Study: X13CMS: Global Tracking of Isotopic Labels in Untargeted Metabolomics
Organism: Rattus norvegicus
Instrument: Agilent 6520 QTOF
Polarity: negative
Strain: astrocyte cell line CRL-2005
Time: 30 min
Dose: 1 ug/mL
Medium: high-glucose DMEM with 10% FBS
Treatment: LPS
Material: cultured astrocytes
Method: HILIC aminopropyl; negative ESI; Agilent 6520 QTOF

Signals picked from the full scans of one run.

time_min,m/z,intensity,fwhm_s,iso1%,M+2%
14.94,622.075,4.1e3,61,-,-
14.94,731.980,3.4e3,12,71,-
14.94,1048.478,2.9e3,161,-,-
14.94,1253.483,2.6e3,28,-,-
14.94,1105.979,2.6e3,7,-,-
14.94,1393.966,2.5e3,8,-,-
14.94,910.022,2.5e3,12,-,-
14.94,690.074,2.3e3,12,-,-
14.94,772.075,2.3e3,12,-,-
14.96,770.074,6.5e3,34,-,-
14.96,410.984,4.0e3,213,-,-
14.96,1126.025,3.9e3,5,-,-
14.96,967.984,3.5e3,26,-,-
14.96,966.479,2.9e3,31,84,-
14.96,1172.972,2.7e3,9,-,-
14.96,926.978,2.6e3,23,-,-
14.96,1023.986,2.5e3,12,-,-
14.96,1411.989,2.4e3,5,-,-
14.96,1298.969,2.3e3,6,-,-
14.98,801.979,3.5e3,9,-,-
14.98,995.963,3.4e3,27,-,-
14.98,802.969,3.2e3,31,-,-
14.98,1131.978,2.9e3,12,-,-
14.98,1257.972,2.7e3,8,-,-
14.98,1452.997,2.6e3,5,-,-
14.98,1270.949,2.3e3,14,-,-
14.99,1006.975,4.3e3,176,-,-
14.99,704.068,4.2e3,107,-,-
14.99,739.995,3.3e3,174,-,-
14.99,1371.007,3.3e3,6,-,-
14.99,529.988,3.0e3,13,-,-
15.01,1334.976,3.4e3,149,-,-
15.01,909.505,2.9e3,9,-,-
15.01,926.477,2.4e3,8,-,-
15.02,1382.987,2.5e3,7,-,-
15.02,1307.979,2.4e3,8,-,-
15.04,1089.481,2.8e3,91,-,-
15.04,1457.979,2.5e3,10,-,-
15.04,1503.980,2.5e3,12,-,-
15.05,985.998,3.5e3,176,-,-
15.05,1363.978,2.7e3,10,108,-
15.05,776.002,2.3e3,16,-,-
15.07,1300.990,3.0e3,9,-,-
15.07,1319.993,2.5e3,11,-,-
15.07,1351.986,2.3e3,6,-,-
15.07,1393.983,2.3e3,8,-,-
15.09,1155.507,2.8e3,11,-,-
15.09,1441.988,2.8e3,13,-,-
15.09,1105.994,2.5e3,13,-,-
15.09,891.511,2.4e3,6,-,-
15.10,1240.965,4.2e3,181,-,-
15.10,821.998,3.3e3,156,-,-
15.10,1416.978,2.8e3,30,-,-
15.10,1308.990,2.4e3,10,-,-
15.10,1540.984,2.4e3,9,-,-
15.12,903.999,3.5e3,161,-,-
15.12,1394.982,3.0e3,21,-,-
15.12,1199.989,3.0e3,30,-,-
15.13,1089.975,4.8e3,174,-,-
15.13,809.010,4.1e3,99,-,-
15.13,940.501,2.6e3,17,-,-
15.15,801.988,3.5e3,39,-,-
15.15,1108.012,2.7e3,22,-,-
15.15,1268.002,2.5e3,8,-,-
15.15,1237.512,2.4e3,10,-,-
15.16,827.017,5.9e3,138,-,-
15.16,1306.498,2.9e3,18,-,-
15.16,857.998,2.5e3,19,-,-
15.16,1274.000,2.4e3,8,-,-
15.16,1347.461,2.4e3,7,-,-
15.18,1047.982,4.9e3,174,-,-
15.18,1319.015,3.2e3,9,-,-
15.18,1171.483,2.8e3,19,-,-
15.18,1130.481,2.8e3,36,-,-
15.18,1239.002,2.5e3,7,-,-
15.20,1142.497,4.1e3,119,-,-
15.20,1412.016,3.5e3,92,-,-
15.20,447.982,2.6e3,35,-,-
15.20,1229.983,2.4e3,9,-,-
15.20,1341.997,2.4e3,6,-,-
15.21,785.006,8.8e3,142,-,-
15.21,868.013,7.2e3,133,-,-
15.21,1073.513,3.6e3,20,-,-
15.21,1225.497,3.1e3,18,-,-
15.21,529.984,2.7e3,7,-,-
15.21,1256.991,2.5e3,18,-,-
15.23,937.993,1.0e4,185,-,-
15.23,1101.995,8.9e3,146,-,-
15.23,1137.010,3.7e3,87,-,-
15.23,1470.988,2.9e3,109,-,-
15.23,967.995,2.9e3,8,-,-
15.23,1311.975,2.8e3,42,-,-
15.23,993.520,2.8e3,31,-,-
15.23,1022.503,2.7e3,36,-,-
15.23,1278.507,2.6e3,8,-,-
15.23,1246.000,2.5e3,8,-,-
15.23,1593.991,2.3e3,8,-,-
15.24,1182.997,1.0e4,131,-,-
15.24,1428.991,4.2e3,136,-,-
15.24,1331.018,3.0e3,10,-,-
